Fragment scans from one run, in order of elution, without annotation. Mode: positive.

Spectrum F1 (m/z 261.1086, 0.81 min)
95.0600  45
118.0886  39
162.0492  56
185.0019  40
188.0758  37
189.0401  48
189.1351  56
214.1346  47
215.0677  86
218.9789  35
231.0410  36
237.0909  41
243.1297  45
261.1063  999

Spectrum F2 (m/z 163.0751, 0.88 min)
96.0944  45
101.8757  62
105.0051  132
105.0309  445
163.0729  999

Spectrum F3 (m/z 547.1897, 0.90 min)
157.0816  61
233.0774  137
337.1039  999
338.0990  187

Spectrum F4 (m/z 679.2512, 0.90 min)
337.1010  501
338.1104  80
365.0621  57
365.1360  999
366.1355  251

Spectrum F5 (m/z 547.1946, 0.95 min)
233.0797  142
337.1024  999
338.1081  173
339.1118  42

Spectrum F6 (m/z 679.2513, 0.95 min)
337.1037  494
338.1057  99
365.0533  43
365.1333  999
366.1335  179
367.1301  78

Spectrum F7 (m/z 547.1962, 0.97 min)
233.0781  120
337.1038  999
338.1025  160

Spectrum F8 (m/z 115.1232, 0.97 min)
98.0989  103
115.1204  999

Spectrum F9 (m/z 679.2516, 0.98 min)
337.1073  380
338.1084  124
365.1372  999
366.1402  149

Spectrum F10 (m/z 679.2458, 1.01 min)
337.1041  579
338.1062  123
365.1358  999
366.1356  223

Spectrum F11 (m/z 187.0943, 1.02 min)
105.0363  41
115.0388  202
143.0709  120
144.0716  111
145.0710  123
151.0731  164
168.0696  373
170.0615  180
170.1245  114
181.9559  171
187.0936  999

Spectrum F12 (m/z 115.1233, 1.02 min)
114.0304  43
115.0694  132
115.1015  125
115.1244  999

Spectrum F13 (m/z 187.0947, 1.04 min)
116.0997  129
124.1136  77
141.0937  31
145.9332  86
161.9819  60
166.9956  58
169.0782  222
187.0928  999

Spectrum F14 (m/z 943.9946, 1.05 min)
236.1456  131
237.0644  93
285.8628  103
476.2112  186
486.9957  81
507.9943  142
519.0908  85
565.9647  81
577.0368  138
620.8062  101
751.9988  67
769.9780  57
896.0762  99
943.9821  999

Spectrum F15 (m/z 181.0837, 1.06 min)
89.9398  114
98.0557  105
111.0818  126
113.9579  134
115.0815  69
135.0746  126
141.9444  83
155.1230  114
159.9745  300
163.1512  126
164.0546  102
177.9424  124
177.9737  79
181.0833  999

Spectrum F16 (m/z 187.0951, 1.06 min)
93.0655  161
96.0914  170
101.0630  142
105.0281  173
116.0540  170
116.1067  142
133.0645  145
141.0891  89
144.0739  135
161.0957  86
169.0795  219
170.0591  152
170.0828  128
187.0916  999

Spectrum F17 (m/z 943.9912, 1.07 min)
150.1196  88
163.0728  103
303.0374  106
336.0038  135
350.0665  119
414.0561  122
514.0237  157
558.9285  116
606.1175  169
633.9285  113
789.9822  116
825.9144  144
868.0835  103
944.0033  999

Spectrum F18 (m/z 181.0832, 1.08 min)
86.0760  53
97.9674  59
140.9245  114
145.0950  148
153.0516  116
157.9687  143
159.9654  352
162.0831  143
181.0823  999

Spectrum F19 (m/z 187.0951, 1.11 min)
170.0234  157
170.0737  135
187.0929  999

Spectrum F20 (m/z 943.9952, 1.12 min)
182.0788  109
292.0621  82
308.0092  141
337.0436  107
364.9138  97
365.0361  111
402.0531  72
442.9678  74
560.9166  78
562.1212  90
628.0325  99
766.7345  99
767.2404  72
943.9857  999

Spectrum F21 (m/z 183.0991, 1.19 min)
97.0352  107
97.0683  152
125.0616  95
141.9226  85
147.1187  114
159.9317  45
165.0190  98
165.1130  69
167.1129  90
179.0119  66
180.0073  64
183.0987  999

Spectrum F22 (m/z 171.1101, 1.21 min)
81.0694  267
85.0274  259
107.0534  219
111.0399  48
125.0397  215
126.0929  243
135.0404  48
153.0885  211
171.1075  999

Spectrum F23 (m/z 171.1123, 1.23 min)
88.9514  165
111.0238  119
112.0114  199
139.0326  56
171.1087  999

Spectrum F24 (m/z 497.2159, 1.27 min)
91.0516  60
180.0921  63
212.0242  50
261.1010  123
306.0907  81
331.0132  58
337.1029  999
338.1107  162
339.1112  74
382.1280  54
422.0874  41

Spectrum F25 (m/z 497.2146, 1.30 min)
337.0276  106
337.1039  999
338.1154  130
339.0821  48
366.1313  41

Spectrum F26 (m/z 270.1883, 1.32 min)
109.0841  121
147.1180  162
153.1293  139
181.0277  186
184.1337  136
202.0072  180
204.1279  186
211.1003  130
211.1454  451
211.2045  118
212.1497  310
242.1444  115
249.0873  150
270.1905  999

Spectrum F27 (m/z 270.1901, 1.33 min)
107.0924  148
149.0598  131
153.1249  115
170.0396  127
183.1518  172
207.0724  103
211.0765  189
211.1393  425
211.2128  127
229.2218  112
253.0752  136
253.1648  93
253.2366  182
270.1927  999

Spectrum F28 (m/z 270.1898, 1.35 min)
91.0526  99
105.0320  103
129.1047  140
185.0049  67
203.0202  81
211.1533  83
211.1983  85
212.1201  69
213.1382  69
229.2069  85
241.0231  71
249.0283  106
253.1505  89
270.1934  999

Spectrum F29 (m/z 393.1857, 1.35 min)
149.0325  195
167.0350  107
183.1066  109
185.0914  70
230.9941  93
233.0140  85
233.0769  999
238.9688  81
252.1395  104
291.0483  76
300.0924  68
351.1061  78
360.2516  76
391.1617  81

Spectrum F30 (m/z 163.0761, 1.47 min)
105.0269  486
136.0739  232
163.0729  999

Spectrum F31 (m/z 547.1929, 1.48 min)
233.0784  139
337.1033  999
338.1043  126

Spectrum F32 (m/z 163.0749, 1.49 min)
106.0194  105
146.0977  103
163.0786  999

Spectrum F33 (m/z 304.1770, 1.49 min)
137.1389  224
143.1095  140
145.0865  131
146.1010  203
173.0831  229
187.0710  140
201.1362  148
211.0743  47
245.1182  466
258.0188  216
268.0662  245
285.1418  140
302.1537  152
304.1778  999

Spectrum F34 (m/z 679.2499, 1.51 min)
337.1031  602
338.1051  150
365.1332  999
366.0877  52
366.1380  216

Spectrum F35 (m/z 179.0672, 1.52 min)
106.0710  567
109.1030  567
150.0119  999
161.0671  648

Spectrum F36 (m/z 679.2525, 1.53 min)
337.1029  486
338.1027  92
365.1337  999
366.1392  200

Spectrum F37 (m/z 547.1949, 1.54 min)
233.0741  114
337.1056  999
338.1120  128

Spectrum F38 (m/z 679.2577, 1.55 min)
337.1038  493
338.1036  93
365.0544  43
365.1348  999
366.1403  203

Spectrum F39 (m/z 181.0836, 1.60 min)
97.9672  28
109.0957  51
123.1285  46
159.9700  79
165.1028  30
179.1941  12
181.0806  999

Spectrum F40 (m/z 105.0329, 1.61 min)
104.0621  194
104.9850  187
105.0341  999
105.0683  176

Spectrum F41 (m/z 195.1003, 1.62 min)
97.9936  999
171.0090  599
193.0094  574

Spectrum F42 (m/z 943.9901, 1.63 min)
261.0129  96
334.0692  77
335.1073  87
354.0580  89
370.0793  89
427.0775  75
441.0135  155
448.1379  108
524.1642  91
613.0653  127
637.1655  110
772.1339  94
863.0468  82
943.9902  999

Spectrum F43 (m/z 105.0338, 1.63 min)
103.0482  55
105.0345  999

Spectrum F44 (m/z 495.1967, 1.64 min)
247.0810  51
248.0970  57
268.0694  45
272.1719  65
313.2036  47
336.9880  51
337.1035  999
338.0335  56
338.0924  107
338.1114  104
339.0469  61
339.0922  49
446.0603  56
454.1919  62

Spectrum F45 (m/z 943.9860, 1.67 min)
186.0715  95
299.9700  83
357.0454  87
395.1083  79
457.9099  85
490.1617  85
558.9869  121
633.3167  69
739.1714  83
786.9683  101
822.8398  71
881.8086  71
902.9446  69
943.9941  999

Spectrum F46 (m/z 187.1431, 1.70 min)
95.0867  111
97.9943  192
141.0789  135
169.0885  216
169.1275  213
170.0103  51
181.9376  223
187.1406  999

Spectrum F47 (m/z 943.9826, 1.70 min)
272.9640  550
337.1193  899
380.1640  999
435.9207  733
436.0476  666
451.1222  550
467.1180  583
490.0157  633
521.0965  550
657.9479  633
738.9231  599
849.9083  633
858.2309  683
934.7917  666

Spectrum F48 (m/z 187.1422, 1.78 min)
97.1026  102
107.0855  113
123.0462  93
124.0895  95
125.1426  44
169.1357  64
170.1222  90
187.1411  999

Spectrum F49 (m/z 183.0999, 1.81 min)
99.0378  67
103.0638  103
124.0863  92
142.9341  76
159.9603  182
160.0544  79
165.0916  127
166.0755  27
167.1064  65
176.0442  73
177.9820  68
183.0988  999

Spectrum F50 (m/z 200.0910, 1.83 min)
103.0799  127
112.0688  36
116.0842  135
141.0410  98
154.0925  179
155.0918  202
163.0804  147
164.0738  111
165.1268  49
181.0807  160
181.1579  132
182.0831  367
183.1030  266
200.0886  999

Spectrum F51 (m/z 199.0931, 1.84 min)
91.0516  360
112.0546  360
129.0755  268
152.0808  279
154.0852  792
181.0898  360
182.0189  262
182.9679  279
183.1034  284
199.0949  999

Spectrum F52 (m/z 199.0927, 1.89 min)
93.0671  68
99.0448  66
109.0994  54
139.0753  83
155.0792  125
155.1098  78
163.0785  99
177.0944  112
181.0776  180
182.0927  97
183.0893  19
185.1426  122
192.0591  47
199.0929  999

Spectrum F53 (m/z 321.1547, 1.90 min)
145.0835  111
147.1191  122
152.0212  118
157.0657  105
161.0796  126
220.0639  116
230.1079  143
243.1663  137
246.0417  166
275.0097  109
303.1389  467
304.1485  147
306.1458  114
321.1504  999

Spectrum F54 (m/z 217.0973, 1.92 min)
101.0707  237
105.0327  205
113.9696  190
119.0873  196
127.1069  163
144.0410  163
144.0727  225
156.1353  199
170.1528  249
183.1024  999
199.1035  142
200.1459  142
201.1101  382
215.1371  219

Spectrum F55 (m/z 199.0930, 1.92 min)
98.0592  102
105.0327  123
125.0547  102
128.1079  131
154.9849  82
163.0771  71
165.0937  114
181.0863  233
183.0934  272
191.1264  88
199.0933  999

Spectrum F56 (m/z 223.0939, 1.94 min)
86.9607  32
111.1154  32
139.0654  35
159.9676  23
165.1191  8
166.0971  37
169.0404  28
181.0655  31
203.0570  42
206.0813  36
223.0916  999

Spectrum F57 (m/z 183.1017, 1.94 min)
93.0561  45
95.0539  46
95.0861  47
97.0668  93
113.9555  53
123.0749  53
125.0639  94
138.0590  58
155.1152  63
156.1134  70
159.9741  124
165.0898  296
177.9803  44
183.0990  999

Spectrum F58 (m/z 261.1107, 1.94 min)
97.0691  44
105.0297  58
120.0538  31
144.8612  36
155.0813  43
159.0181  32
168.1098  42
169.1425  58
184.0733  35
196.1280  43
200.1324  36
219.0927  38
259.1236  38
261.1140  999

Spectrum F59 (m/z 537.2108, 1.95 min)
223.0935  97
224.1523  42
240.1345  48
245.0920  51
301.0332  43
336.9529  42
337.1042  999
338.1021  285
365.1343  226
366.1561  47
511.3080  44

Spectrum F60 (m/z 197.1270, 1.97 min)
109.0646  76
121.0263  58
128.0711  70
139.0370  92
153.1397  58
163.0573  44
167.2009  48
169.1224  61
169.1401  66
179.0114  44
194.0250  48
197.1266  999

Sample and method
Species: Homo sapiens
MS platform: maXis
Sample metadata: treatment: decomposition of donor body outdoors; clinical group: deceased; method: reverse phase C18, positive ESI, maXis II; extract: 80% methanol; material: skin swab
Study: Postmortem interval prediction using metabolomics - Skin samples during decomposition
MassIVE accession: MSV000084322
